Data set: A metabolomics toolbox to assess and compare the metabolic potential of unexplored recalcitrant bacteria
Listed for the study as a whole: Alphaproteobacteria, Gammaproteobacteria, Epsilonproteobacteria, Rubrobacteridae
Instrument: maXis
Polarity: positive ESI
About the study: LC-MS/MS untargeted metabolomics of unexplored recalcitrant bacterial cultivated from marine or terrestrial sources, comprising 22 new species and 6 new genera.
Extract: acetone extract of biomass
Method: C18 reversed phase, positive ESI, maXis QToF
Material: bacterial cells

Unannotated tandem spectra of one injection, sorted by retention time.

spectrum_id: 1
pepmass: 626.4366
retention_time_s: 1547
m_z: [626.4379]
relInt: [1.00]

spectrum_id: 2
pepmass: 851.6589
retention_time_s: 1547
m_z: [851.6599]
relInt: [1.00]

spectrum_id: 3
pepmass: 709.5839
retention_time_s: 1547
m_z: [70.0648,115.0864,406.3517,407.3558,427.3300,707.6201,709.5864]
relInt: [0.06,0.03,0.02,0.02,0.04,0.05,1.00]

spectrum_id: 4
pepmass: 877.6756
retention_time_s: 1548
m_z: [877.6758]
relInt: [1.00]

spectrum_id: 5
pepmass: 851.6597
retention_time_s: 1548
m_z: [716.4523,851.6596]
relInt: [0.01,1.00]

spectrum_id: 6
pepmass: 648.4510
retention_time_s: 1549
m_z: [309.2805,648.4506]
relInt: [0.01,1.00]

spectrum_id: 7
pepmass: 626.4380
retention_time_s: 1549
m_z: [626.4370]
relInt: [1.00]

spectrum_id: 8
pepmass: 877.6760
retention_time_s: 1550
m_z: [595.4188,877.6746]
relInt: [0.01,1.00]

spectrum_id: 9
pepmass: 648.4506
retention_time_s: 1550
m_z: [309.2793,648.4509]
relInt: [0.01,1.00]

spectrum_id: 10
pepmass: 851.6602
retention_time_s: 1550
m_z: [716.4515,851.6590]
relInt: [0.02,1.00]

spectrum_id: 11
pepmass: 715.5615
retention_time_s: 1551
m_z: [459.3208,648.4512,648.9531,649.4544,649.9559,715.5599]
relInt: [0.04,0.20,0.16,0.07,0.03,1.00]

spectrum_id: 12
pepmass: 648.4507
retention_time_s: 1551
m_z: [309.2796,648.4508]
relInt: [0.02,1.00]

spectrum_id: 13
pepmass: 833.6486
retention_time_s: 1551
m_z: [749.5765,763.5580,764.5594,765.5649,833.6478]
relInt: [0.03,0.09,0.06,0.02,1.00]

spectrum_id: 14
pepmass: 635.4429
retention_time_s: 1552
m_z: [633.4539,635.4423]
relInt: [0.02,1.00]

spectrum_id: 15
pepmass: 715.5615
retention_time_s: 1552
m_z: [459.3206,648.4485,648.9504,649.4532,715.5593]
relInt: [0.03,0.30,0.25,0.10,1.00]

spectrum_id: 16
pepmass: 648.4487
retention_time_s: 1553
m_z: [309.2784,648.4492]
relInt: [0.02,1.00]

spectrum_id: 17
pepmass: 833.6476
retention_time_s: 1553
m_z: [749.5745,763.5565,764.5614,765.5621,833.6476]
relInt: [0.01,0.03,0.02,0.01,1.00]

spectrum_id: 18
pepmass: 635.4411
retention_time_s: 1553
m_z: [283.2629,633.4459,635.4425]
relInt: [0.01,0.02,1.00]

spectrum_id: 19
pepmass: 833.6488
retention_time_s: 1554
m_z: [749.5752,763.5576,764.5573,833.6483]
relInt: [0.01,0.02,0.01,1.00]

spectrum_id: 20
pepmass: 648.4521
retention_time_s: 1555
m_z: [309.2798,648.4496]
relInt: [0.02,1.00]

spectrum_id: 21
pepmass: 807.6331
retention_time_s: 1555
m_z: [737.5404,738.5461,807.6320]
relInt: [0.04,0.03,1.00]

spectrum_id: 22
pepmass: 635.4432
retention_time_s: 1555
m_z: [633.4478,635.4424]
relInt: [0.03,1.00]

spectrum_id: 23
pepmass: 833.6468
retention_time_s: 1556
m_z: [749.5768,763.5577,764.5609,833.6480]
relInt: [0.01,0.01,0.01,1.00]

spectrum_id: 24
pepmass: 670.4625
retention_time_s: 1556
m_z: [309.2807,635.4438,635.9443,636.4453,670.4633]
relInt: [0.02,0.02,0.01,0.01,1.00]

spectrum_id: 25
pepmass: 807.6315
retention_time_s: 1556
m_z: [670.4631,670.9655,737.5423,738.5444,807.6320]
relInt: [0.02,0.02,0.03,0.02,1.00]

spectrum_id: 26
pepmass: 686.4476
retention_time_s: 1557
m_z: [686.4507]
relInt: [1.00]

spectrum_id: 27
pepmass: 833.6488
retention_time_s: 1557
m_z: [749.5767,763.5557,833.6475]
relInt: [0.01,0.01,1.00]

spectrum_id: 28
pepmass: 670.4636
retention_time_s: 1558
m_z: [309.2789,310.2816,670.4627]
relInt: [0.03,0.01,1.00]

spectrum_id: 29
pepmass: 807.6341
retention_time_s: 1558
m_z: [670.4637,670.9619,807.6310]
relInt: [0.05,0.03,1.00]

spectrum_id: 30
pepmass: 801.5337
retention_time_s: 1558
m_z: [309.2784,801.5330]
relInt: [0.04,1.00]

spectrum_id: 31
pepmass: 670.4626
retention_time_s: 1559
m_z: [309.2792,310.2830,670.4623]
relInt: [0.03,0.01,1.00]

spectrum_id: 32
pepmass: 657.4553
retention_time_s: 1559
m_z: [655.4565,657.4545]
relInt: [0.06,1.00]

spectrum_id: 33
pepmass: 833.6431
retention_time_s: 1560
m_z: [749.5771,750.5752,763.5541,764.5634,801.5315,802.0384,833.6467]
relInt: [0.01,0.01,0.02,0.01,0.01,0.01,1.00]

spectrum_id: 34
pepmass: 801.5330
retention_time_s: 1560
m_z: [801.5335,801.6526]
relInt: [1.00,0.03]

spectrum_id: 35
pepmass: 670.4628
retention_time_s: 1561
m_z: [309.2793,310.2830,670.4625]
relInt: [0.03,0.01,1.00]

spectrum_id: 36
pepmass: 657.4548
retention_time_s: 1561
m_z: [309.2787,655.4600,657.4552]
relInt: [0.01,0.04,1.00]

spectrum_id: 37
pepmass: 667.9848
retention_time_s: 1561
m_z: [97.1012,265.2517,309.2793,310.2824]
relInt: [0.05,0.06,1.00,0.21]

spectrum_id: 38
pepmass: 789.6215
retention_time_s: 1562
m_z: [670.4617,670.9649,671.4630,731.6276,789.6208]
relInt: [0.12,0.10,0.04,0.07,1.00]

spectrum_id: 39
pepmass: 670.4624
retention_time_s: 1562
m_z: [309.2804,310.2834,670.4630]
relInt: [0.03,0.01,1.00]

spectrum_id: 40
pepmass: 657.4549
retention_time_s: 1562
m_z: [283.2638,309.2797,655.4595,657.4553]
relInt: [0.02,0.02,0.02,1.00]

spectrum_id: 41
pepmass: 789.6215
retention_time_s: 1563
m_z: [70.0653,670.4626,670.9647,731.6310,789.6216]
relInt: [0.01,0.04,0.03,0.03,1.00]

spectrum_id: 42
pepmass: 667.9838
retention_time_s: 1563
m_z: [67.0539,69.0695,309.2801,310.2825]
relInt: [0.06,0.07,1.00,0.17]

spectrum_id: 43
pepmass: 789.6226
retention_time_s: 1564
m_z: [670.4635,670.9642,731.6266,787.0481,789.6215]
relInt: [0.02,0.02,0.01,0.01,1.00]

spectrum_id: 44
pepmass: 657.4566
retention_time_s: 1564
m_z: [309.2788,655.4568,657.4551]
relInt: [0.01,0.02,1.00]

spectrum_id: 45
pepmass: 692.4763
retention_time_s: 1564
m_z: [309.2801,657.4545,657.9576,658.4598,692.4775]
relInt: [0.03,0.06,0.09,0.04,1.00]

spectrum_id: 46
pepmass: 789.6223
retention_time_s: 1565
m_z: [789.0289,789.5300,789.6223]
relInt: [0.01,0.01,1.00]

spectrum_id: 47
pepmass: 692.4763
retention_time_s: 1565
m_z: [309.2797,310.2843,657.4537,657.9571,658.4590,692.4772]
relInt: [0.03,0.01,0.02,0.02,0.01,1.00]

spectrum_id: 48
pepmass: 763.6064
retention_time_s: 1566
m_z: [692.9771,763.6071]
relInt: [0.03,1.00]

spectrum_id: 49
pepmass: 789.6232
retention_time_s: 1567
m_z: [731.6298,789.6212]
relInt: [0.01,1.00]

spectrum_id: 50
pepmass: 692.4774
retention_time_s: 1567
m_z: [309.2796,310.2831,657.9561,692.4761]
relInt: [0.03,0.01,0.01,1.00]

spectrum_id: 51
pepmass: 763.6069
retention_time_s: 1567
m_z: [692.9739,693.4780,763.6056]
relInt: [0.03,0.03,1.00]

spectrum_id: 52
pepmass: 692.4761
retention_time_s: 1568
m_z: [309.2791,310.2822,692.4764]
relInt: [0.04,0.01,1.00]

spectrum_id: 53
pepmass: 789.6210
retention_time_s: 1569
m_z: [70.0651,789.6227]
relInt: [0.01,1.00]

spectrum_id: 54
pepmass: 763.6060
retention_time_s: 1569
m_z: [692.9794,693.4791,693.9830,763.6058]
relInt: [0.08,0.05,0.02,1.00]

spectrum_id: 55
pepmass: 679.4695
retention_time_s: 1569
m_z: [70.0648,677.4745,679.4686]
relInt: [0.03,0.07,1.00]

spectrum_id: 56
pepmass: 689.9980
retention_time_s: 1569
m_z: [81.0700,95.0862,309.2794,310.2832,687.4530,687.9557,689.9965]
relInt: [0.07,0.04,1.00,0.21,0.15,0.08,0.06]

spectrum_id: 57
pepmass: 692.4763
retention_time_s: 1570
m_z: [309.2797,310.2825,692.4759]
relInt: [0.05,0.01,1.00]

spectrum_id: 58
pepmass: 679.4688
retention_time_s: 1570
m_z: [283.2643,309.2802,677.4750,679.4685]
relInt: [0.03,0.02,0.04,1.00]

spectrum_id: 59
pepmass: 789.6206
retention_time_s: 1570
m_z: [731.6295,789.6217]
relInt: [0.01,1.00]

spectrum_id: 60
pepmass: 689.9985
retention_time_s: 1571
m_z: [69.0700,309.2794,310.2823,687.4545,687.9575]
relInt: [0.05,1.00,0.30,0.16,0.07]
